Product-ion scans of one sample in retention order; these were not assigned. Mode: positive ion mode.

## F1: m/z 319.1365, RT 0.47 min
84.043  0.06
86.097  0.17
110.069  0.05
129.102  0.09
130.051  0.08
140.068  0.06
144.104  0.09
158.971  0.15
169.073  0.05
171.064  0.07
173.130  0.06
174.090  0.09
176.985  0.14
188.067  0.06
201.075  0.15
204.978  0.06
259.080  0.06
273.005  0.08
276.128  0.06
317.117  0.06
317.144  0.08
319.138  1.00

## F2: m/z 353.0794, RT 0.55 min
110.073  0.04
120.080  1.00
121.083  0.10
123.042  0.07
129.075  0.05
131.048  0.11
136.076  0.09
146.972  0.06
157.059  0.05
165.054  0.04
166.086  0.58
167.093  0.07
264.130  0.08
336.145  0.05

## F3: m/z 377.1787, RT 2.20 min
120.087  0.05
122.072  0.05
134.077  0.05
139.039  0.20
149.059  0.10
181.055  0.05
301.060  0.05
377.178  1.00

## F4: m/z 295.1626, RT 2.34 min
84.079  0.05
91.053  0.12
119.048  0.29
123.082  0.05
133.075  0.08
136.076  1.00
137.078  0.13
195.111  0.27
237.108  0.10
250.094  0.05

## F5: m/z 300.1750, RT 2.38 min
86.095  0.34
87.043  0.52
110.072  0.68
120.079  0.35
137.093  0.34
151.081  0.28
152.071  0.28
154.097  0.74
164.080  0.30
171.114  0.45
180.102  0.48
181.105  0.45
199.117  0.42
210.117  0.34
213.133  0.53
239.090  0.32
242.059  0.38
253.106  0.28
255.066  0.75
281.162  0.28
300.173  1.00

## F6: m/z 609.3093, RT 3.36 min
84.081  0.04
86.094  0.06
89.062  0.05
110.071  0.06
120.080  0.09
129.101  0.06
133.084  0.07
136.077  0.08
159.089  0.05
164.070  0.04
177.113  0.04
186.093  0.05
186.122  0.05
187.110  0.04
201.126  0.07
203.102  0.06
273.108  0.04
285.152  0.06
292.099  0.05
297.132  0.05
337.108  0.09
609.308  1.00

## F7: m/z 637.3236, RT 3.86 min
343.166  0.38
344.173  1.00
345.177  0.23
346.180  0.03
468.249  0.03
469.258  0.21
470.261  0.08
512.239  0.14
513.242  0.05
637.323  0.43

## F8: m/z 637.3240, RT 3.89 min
343.166  0.36
344.173  1.00
345.176  0.21
346.179  0.03
469.257  0.17
470.260  0.06
512.239  0.12
513.244  0.03
633.842  0.02
634.347  0.03
637.324  0.36

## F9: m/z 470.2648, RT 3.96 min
110.071  0.02
126.092  0.03
152.071  0.02
156.077  0.03
166.087  0.08
180.101  0.05
182.092  0.04
272.155  0.03
285.160  0.04
286.164  0.02
344.174  0.09
345.181  1.00
346.129  0.07
346.186  0.22
347.183  0.02
470.265  0.69

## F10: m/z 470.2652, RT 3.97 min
83.085  0.02
126.091  0.07
166.087  0.08
180.102  0.06
272.154  0.02
285.161  0.04
303.171  0.03
344.173  0.06
345.181  1.00
346.185  0.22
470.266  0.60

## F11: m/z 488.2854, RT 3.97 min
110.070  0.04
120.081  0.02
178.098  0.24
179.101  0.03
180.103  0.05
184.108  0.06
196.108  1.00
197.111  0.13
361.189  0.03
474.358  0.04
488.288  0.23

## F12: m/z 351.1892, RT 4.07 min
120.080  0.06
122.095  0.40
123.099  0.10
126.090  0.11
146.060  0.06
162.094  0.05
164.105  0.04
166.086  0.31
180.101  0.22
182.119  1.00
183.120  0.12
188.071  0.07
195.087  0.05
199.147  0.04
220.136  0.05
226.107  0.05
231.148  0.05
247.181  0.15

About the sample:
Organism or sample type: Homo sapiens
Instrument: maXis
Preparation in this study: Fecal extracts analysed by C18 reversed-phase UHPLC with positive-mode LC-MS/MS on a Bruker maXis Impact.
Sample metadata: time: baseline; material: feces; treatment: baseline before ketone supplementation; method: C18 RP-UHPLC, positive mode, Bruker maXis Impact
Data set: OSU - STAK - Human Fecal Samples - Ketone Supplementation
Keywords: fecal, ketone, human
